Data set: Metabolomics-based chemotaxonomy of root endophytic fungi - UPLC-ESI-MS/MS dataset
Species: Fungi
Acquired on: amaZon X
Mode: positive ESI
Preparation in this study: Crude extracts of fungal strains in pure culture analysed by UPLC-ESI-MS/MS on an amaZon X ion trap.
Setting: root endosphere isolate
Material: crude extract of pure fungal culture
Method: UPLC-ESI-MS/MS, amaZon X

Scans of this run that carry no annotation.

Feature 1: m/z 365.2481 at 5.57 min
147.128|0.02  187.167|0.04
189.131|0.09  205.163|0.02
221.168|0.02  293.164|0.04
311.188|0.11  312.175|0.04
327.199|0.03  329.188|0.56
330.174|0.16  345.160|0.07
347.188|1.00  348.166|0.19

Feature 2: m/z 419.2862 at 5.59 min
263.162|0.04  306.995|0.03
324.030|0.06  325.048|0.04
335.083|0.03  362.081|0.20
363.074|1.00  364.093|0.15
401.229|0.05  402.146|0.02
403.167|0.14

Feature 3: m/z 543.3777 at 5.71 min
448.105|0.04  463.072|0.38
464.074|0.12  465.026|0.03
481.046|0.05  482.078|0.02
507.052|0.05  525.042|1.00
526.040|0.26  527.027|0.04
534.522|0.03

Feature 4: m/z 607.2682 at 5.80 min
283.024|0.07  315.040|1.00
316.075|0.10  316.980|0.04
363.344|0.03  363.695|0.03
459.092|0.02  485.100|0.15
493.104|0.07  503.087|0.02
511.077|0.17  529.084|0.19
547.059|0.04  565.061|0.05
571.038|0.05  573.042|0.06
588.126|0.03  588.949|0.03
590.223|0.03  591.052|0.31

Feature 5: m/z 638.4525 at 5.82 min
478.028|0.08  504.046|0.09
505.041|0.03  507.007|0.03
522.027|0.06  523.092|0.04
540.041|0.07  541.025|0.05
549.011|0.02  558.056|0.27
559.041|0.10  560.066|0.04
583.951|0.02  584.956|0.05
602.007|0.25  602.999|0.07
603.996|0.02  619.083|0.05
620.021|1.00  621.032|0.30
622.016|0.08

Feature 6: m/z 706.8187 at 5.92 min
380.294|0.05  398.305|0.38
399.345|0.10  560.335|1.00
561.349|0.42  562.355|0.07

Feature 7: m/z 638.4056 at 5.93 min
387.229|0.06  478.023|0.05
504.016|0.08  505.020|0.06
522.072|0.06  540.048|0.16
541.015|0.06  549.116|0.05
558.021|0.22  559.031|0.16
576.035|0.08  593.007|0.12
594.017|0.05  594.927|0.05
602.004|0.15  602.999|0.08
619.013|0.22  620.003|1.00
620.992|0.36  621.270|0.44
622.060|0.15  622.253|0.07

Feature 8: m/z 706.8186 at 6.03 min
343.066|0.09  380.272|0.07
398.309|0.29  399.312|0.15
560.326|1.00  561.334|0.33
562.374|0.05  689.154|0.02

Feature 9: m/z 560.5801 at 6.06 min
313.017|0.15  325.006|0.68
325.992|0.14  453.052|0.24
454.051|0.08  471.083|0.21
472.096|0.06  481.045|0.14
482.042|0.04  487.065|0.06
497.047|0.33  498.054|0.14
499.046|0.33  499.994|0.07
506.994|0.07  515.007|0.63
516.053|0.20  525.019|0.11
541.007|0.08  542.026|0.04
543.018|1.00  543.996|0.29

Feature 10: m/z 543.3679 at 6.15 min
278.988|0.04  324.990|1.00
325.972|0.18  327.002|0.02
497.055|0.03  499.025|0.10
500.009|0.03  514.995|0.08
525.042|0.06

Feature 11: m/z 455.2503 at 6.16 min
246.032|0.02  265.129|0.02
307.121|0.03  313.166|0.29
314.128|0.04  321.134|0.07
322.134|0.04  331.146|0.39
332.126|0.12  349.105|1.00
350.100|0.19  407.285|0.03
417.159|0.04  419.246|0.06
420.176|0.02  435.207|0.08
435.958|0.03  436.234|0.02
437.193|0.13  438.030|0.03
438.319|0.06  439.133|0.03

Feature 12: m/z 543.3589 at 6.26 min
279.009|0.08  309.968|0.03
324.967|1.00  325.995|0.19
326.972|0.03  496.995|0.03
498.054|0.02  499.021|0.11
515.004|0.08  525.056|0.08
526.025|0.04  527.148|0.03
